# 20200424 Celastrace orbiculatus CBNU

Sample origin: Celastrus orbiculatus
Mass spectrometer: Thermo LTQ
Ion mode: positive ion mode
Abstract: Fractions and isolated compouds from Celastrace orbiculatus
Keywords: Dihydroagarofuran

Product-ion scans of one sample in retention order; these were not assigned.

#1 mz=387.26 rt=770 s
[
(118.92 19%);
(126.95 20%);
(136.93 5%);
(144.99 11%);
(203.03 6%);
(233.06 13%);
(245.12 15%);
(263.13 55%);
(265.20 24%);
(281.15 100%);
(369.30 33%)
]

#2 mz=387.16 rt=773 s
[
(118.96 18%);
(126.93 26%);
(136.95 6%);
(144.91 8%);
(203.04 3%);
(214.92 3%);
(233.07 15%);
(245.07 12%);
(263.07 49%);
(265.13 33%);
(281.09 100%);
(369.32 37%)
]

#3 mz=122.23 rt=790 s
[
(78.84 6%);
(80.81 15%);
(100.93 5%);
(101.89 100%);
(104.90 11%);
(110.17 10%);
(110.79 15%)
]

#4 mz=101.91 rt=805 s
[
(81.38 98%);
(90.29 100%);
(99.15 10%)
]

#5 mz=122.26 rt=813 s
[
(78.91 7%);
(80.77 11%);
(101.82 100%);
(104.93 6%);
(110.11 6%);
(110.80 12%);
(122.20 3%)
]

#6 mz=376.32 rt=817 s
[
(209.11 20%);
(210.09 4%);
(219.17 4%);
(275.25 8%);
(292.23 10%);
(293.22 84%);
(302.19 100%);
(358.38 31%)
]

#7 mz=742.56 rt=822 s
[
(449.33 17%);
(461.44 6%);
(621.61 4%);
(639.50 11%);
(657.51 78%);
(675.50 100%);
(689.44 4%)
]

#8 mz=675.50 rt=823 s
[
(265.16 4%);
(405.32 6%);
(449.35 9%);
(461.39 9%);
(515.47 7%);
(603.69 4%);
(621.56 11%);
(639.52 30%);
(657.61 100%)
]

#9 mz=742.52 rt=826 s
[
(449.32 17%);
(461.44 8%);
(621.51 3%);
(639.59 12%);
(657.55 83%);
(675.49 100%);
(707.51 3%)
]

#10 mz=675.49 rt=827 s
[
(265.19 6%);
(405.44 6%);
(449.36 11%);
(461.41 9%);
(515.46 8%);
(603.56 3%);
(621.68 13%);
(639.47 35%);
(657.55 100%)
]

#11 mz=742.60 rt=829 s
[
(449.31 15%);
(461.48 6%);
(621.68 3%);
(639.49 13%);
(657.57 82%);
(675.55 100%);
(689.52 4%)
]

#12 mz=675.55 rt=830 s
[
(265.23 5%);
(405.32 5%);
(449.42 12%);
(461.36 10%);
(515.43 6%);
(621.63 11%);
(639.52 32%);
(657.55 100%)
]

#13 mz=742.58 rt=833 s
[
(449.42 16%);
(461.47 5%);
(621.61 3%);
(639.56 10%);
(657.50 80%);
(675.49 100%)
]

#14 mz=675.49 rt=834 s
[
(265.23 5%);
(405.40 5%);
(449.41 13%);
(461.34 9%);
(515.41 8%);
(603.63 4%);
(621.61 16%);
(639.64 34%);
(657.50 100%)
]

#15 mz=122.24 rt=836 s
[
(78.88 8%);
(80.83 12%);
(101.89 100%);
(104.90 11%);
(109.62 3%);
(110.56 17%)
]

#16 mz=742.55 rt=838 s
[
(449.41 16%);
(461.45 6%);
(639.51 12%);
(657.50 79%);
(675.51 100%);
(689.43 3%)
]

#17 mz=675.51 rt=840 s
[
(265.19 5%);
(405.32 5%);
(449.45 10%);
(461.42 9%);
(515.51 8%);
(603.57 4%);
(621.62 10%);
(639.53 31%);
(657.53 100%)
]

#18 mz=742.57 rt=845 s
[
(449.42 13%);
(461.50 5%);
(639.55 11%);
(657.50 66%);
(675.46 100%);
(689.51 3%)
]

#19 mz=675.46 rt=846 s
[
(265.17 3%);
(405.37 5%);
(449.38 11%);
(461.38 11%);
(515.47 7%);
(621.52 11%);
(639.50 24%);
(657.62 100%)
]

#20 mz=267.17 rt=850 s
[
(112.94 18%);
(118.94 100%);
(131.02 18%);
(136.99 19%);
(249.09 95%)
]

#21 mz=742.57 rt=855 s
[
(449.38 16%);
(461.45 5%);
(639.57 11%);
(657.57 76%);
(675.47 100%);
(689.46 4%);
(707.33 3%)
]

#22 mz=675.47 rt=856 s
[
(265.23 4%);
(405.23 4%);
(449.32 10%);
(461.36 7%);
(515.42 8%);
(603.55 4%);
(621.54 13%);
(639.52 32%);
(657.60 100%)
]

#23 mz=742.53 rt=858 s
[
(449.39 14%);
(461.42 6%);
(639.61 14%);
(657.50 73%);
(675.47 100%);
(689.51 4%)
]

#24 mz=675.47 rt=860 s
[
(265.26 4%);
(331.30 3%);
(405.34 5%);
(449.44 11%);
(461.40 7%);
(515.39 9%);
(603.62 4%);
(621.63 10%);
(639.60 33%);
(657.50 100%)
]

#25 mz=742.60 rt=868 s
[
(449.42 16%);
(461.35 6%);
(639.53 12%);
(657.49 78%);
(675.51 100%);
(689.57 4%)
]

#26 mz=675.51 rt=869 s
[
(265.28 8%);
(405.37 6%);
(447.45 3%);
(449.34 13%);
(461.51 7%);
(497.46 4%);
(515.44 8%);
(621.58 12%);
(639.57 27%);
(657.55 100%)
]

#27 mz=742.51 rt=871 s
[
(449.45 15%);
(461.44 6%);
(639.50 13%);
(657.52 82%);
(675.47 100%);
(689.53 4%);
(707.22 4%)
]

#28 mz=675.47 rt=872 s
[
(265.17 5%);
(405.39 4%);
(449.43 13%);
(461.48 8%);
(515.51 6%);
(603.55 4%);
(621.57 9%);
(639.61 33%);
(657.60 100%)
]

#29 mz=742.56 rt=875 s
[
(449.29 14%);
(461.33 4%);
(639.55 11%);
(657.49 70%);
(675.48 100%)
]

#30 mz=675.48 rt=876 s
[
(265.26 4%);
(405.41 3%);
(449.41 12%);
(461.47 8%);
(515.54 7%);
(621.60 10%);
(639.58 27%);
(657.61 100%)
]

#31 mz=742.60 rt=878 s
[
(449.42 16%);
(461.45 5%);
(639.47 11%);
(657.53 72%);
(675.45 100%);
(689.50 3%);
(707.34 3%)
]

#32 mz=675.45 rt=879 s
[
(265.21 4%);
(405.29 5%);
(449.35 8%);
(461.42 9%);
(515.38 9%);
(621.51 11%);
(639.51 31%);
(657.60 100%)
]

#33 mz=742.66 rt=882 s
[
(449.34 15%);
(461.47 5%);
(639.50 13%);
(657.49 78%);
(675.50 100%);
(689.56 4%)
]

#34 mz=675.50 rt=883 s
[
(265.24 5%);
(405.37 4%);
(449.44 11%);
(461.40 9%);
(515.45 8%);
(603.58 4%);
(621.63 11%);
(639.47 31%);
(657.51 100%)
]

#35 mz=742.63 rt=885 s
[
(449.33 15%);
(461.42 4%);
(639.51 11%);
(657.47 74%);
(675.49 100%);
(689.51 4%)
]

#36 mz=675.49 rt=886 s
[
(265.10 6%);
(405.38 4%);
(449.42 13%);
(461.40 8%);
(515.36 8%);
(603.51 5%);
(621.60 14%);
(639.57 32%);
(657.57 100%)
]

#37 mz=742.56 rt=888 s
[
(449.41 15%);
(461.49 5%);
(639.55 11%);
(657.54 70%);
(675.48 100%);
(689.39 4%)
]

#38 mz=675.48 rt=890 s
[
(265.28 3%);
(405.38 5%);
(449.36 9%);
(461.46 9%);
(515.52 5%);
(603.45 3%);
(621.65 12%);
(639.61 31%);
(657.54 100%)
]

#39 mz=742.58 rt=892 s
[
(449.42 14%);
(461.36 4%);
(639.49 10%);
(657.50 67%);
(675.50 100%)
]

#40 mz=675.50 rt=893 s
[
(265.26 7%);
(405.46 5%);
(449.38 11%);
(461.41 8%);
(515.51 7%);
(621.65 12%);
(639.60 33%);
(657.59 100%)
]

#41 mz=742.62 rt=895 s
[
(449.34 14%);
(461.48 4%);
(639.54 11%);
(657.54 73%);
(675.50 100%);
(689.46 3%)
]

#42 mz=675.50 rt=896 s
[
(265.27 4%);
(405.26 4%);
(449.32 13%);
(461.41 8%);
(515.40 8%);
(621.56 13%);
(639.57 24%);
(657.50 100%)
]

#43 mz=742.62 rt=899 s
[
(449.40 14%);
(461.38 5%);
(621.58 3%);
(639.51 11%);
(657.49 76%);
(675.48 100%);
(689.55 4%)
]

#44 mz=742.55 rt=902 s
[
(449.33 14%);
(461.45 5%);
(621.59 3%);
(639.55 11%);
(657.51 77%);
(675.51 100%);
(689.54 4%);
(707.38 3%)
]

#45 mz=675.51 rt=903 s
[
(265.22 5%);
(387.34 3%);
(405.31 4%);
(449.30 12%);
(461.48 9%);
(497.47 4%);
(515.51 8%);
(603.47 3%);
(621.56 12%);
(639.50 30%);
(657.56 100%)
]

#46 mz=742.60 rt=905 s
[
(449.37 14%);
(461.47 4%);
(639.56 10%);
(657.54 71%);
(675.47 100%);
(689.46 4%)
]

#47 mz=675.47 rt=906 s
[
(265.22 5%);
(405.22 6%);
(449.37 12%);
(461.35 9%);
(513.39 3%);
(515.49 5%);
(603.61 4%);
(621.61 11%);
(639.60 28%);
(657.61 100%)
]

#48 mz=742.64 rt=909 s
[
(449.30 14%);
(461.38 5%);
(621.59 3%);
(639.47 12%);
(657.52 74%);
(675.50 100%);
(707.30 4%)
]

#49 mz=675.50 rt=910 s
[
(265.30 4%);
(405.39 5%);
(431.43 4%);
(449.40 12%);
(461.43 4%);
(515.53 9%);
(603.61 3%);
(621.53 11%);
(639.61 39%);
(657.50 100%)
]

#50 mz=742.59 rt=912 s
[
(449.43 12%);
(461.39 5%);
(639.46 11%);
(657.51 69%);
(675.50 100%);
(689.52 3%)
]

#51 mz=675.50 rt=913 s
[
(265.24 5%);
(405.35 3%);
(449.40 12%);
(461.43 7%);
(515.53 5%);
(621.52 11%);
(639.51 31%);
(657.61 100%)
]

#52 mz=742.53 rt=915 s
[
(449.41 13%);
(461.41 6%);
(639.50 12%);
(657.49 78%);
(675.52 100%);
(689.52 3%)
]

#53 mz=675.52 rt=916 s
[
(265.24 4%);
(405.29 3%);
(449.44 11%);
(461.44 8%);
(515.50 7%);
(621.61 15%);
(639.60 28%);
(657.53 100%)
]

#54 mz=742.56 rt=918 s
[
(449.42 13%);
(461.40 6%);
(639.49 13%);
(657.49 76%);
(675.49 100%);
(689.58 4%);
(707.35 3%)
]

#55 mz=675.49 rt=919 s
[
(265.17 5%);
(405.38 5%);
(449.41 12%);
(461.46 7%);
(497.49 3%);
(515.47 8%);
(621.61 14%);
(639.61 31%);
(657.53 100%)
]

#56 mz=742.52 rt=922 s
[
(449.39 13%);
(461.46 5%);
(639.52 12%);
(657.53 69%);
(675.56 100%)
]

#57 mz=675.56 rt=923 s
[
(265.20 5%);
(405.33 5%);
(449.34 12%);
(461.43 9%);
(515.52 6%);
(603.60 3%);
(621.60 10%);
(639.58 27%);
(657.55 100%)
]

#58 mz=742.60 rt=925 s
[
(449.40 13%);
(461.46 6%);
(639.62 12%);
(657.50 75%);
(675.49 100%)
]

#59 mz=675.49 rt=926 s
[
(265.15 5%);
(405.30 5%);
(449.40 11%);
(461.46 10%);
(497.44 3%);
(515.51 7%);
(603.58 3%);
(621.61 12%);
(639.49 28%);
(657.52 100%)
]

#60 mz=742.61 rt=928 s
[
(449.34 14%);
(461.48 5%);
(639.60 11%);
(657.53 77%);
(675.48 100%);
(689.63 3%)
]

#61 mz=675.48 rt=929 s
[
(265.24 5%);
(405.34 5%);
(449.42 11%);
(461.37 8%);
(497.46 3%);
(515.48 5%);
(603.58 4%);
(621.59 10%);
(639.61 30%);
(657.52 100%)
]

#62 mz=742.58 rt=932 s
[
(449.30 16%);
(461.37 5%);
(639.50 12%);
(657.51 79%);
(675.50 100%);
(689.50 4%);
(707.35 4%)
]

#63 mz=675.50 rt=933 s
[
(265.12 5%);
(405.28 6%);
(449.42 11%);
(461.42 8%);
(487.47 3%);
(515.56 6%);
(603.54 3%);
(621.60 11%);
(639.62 32%);
(657.54 100%)
]
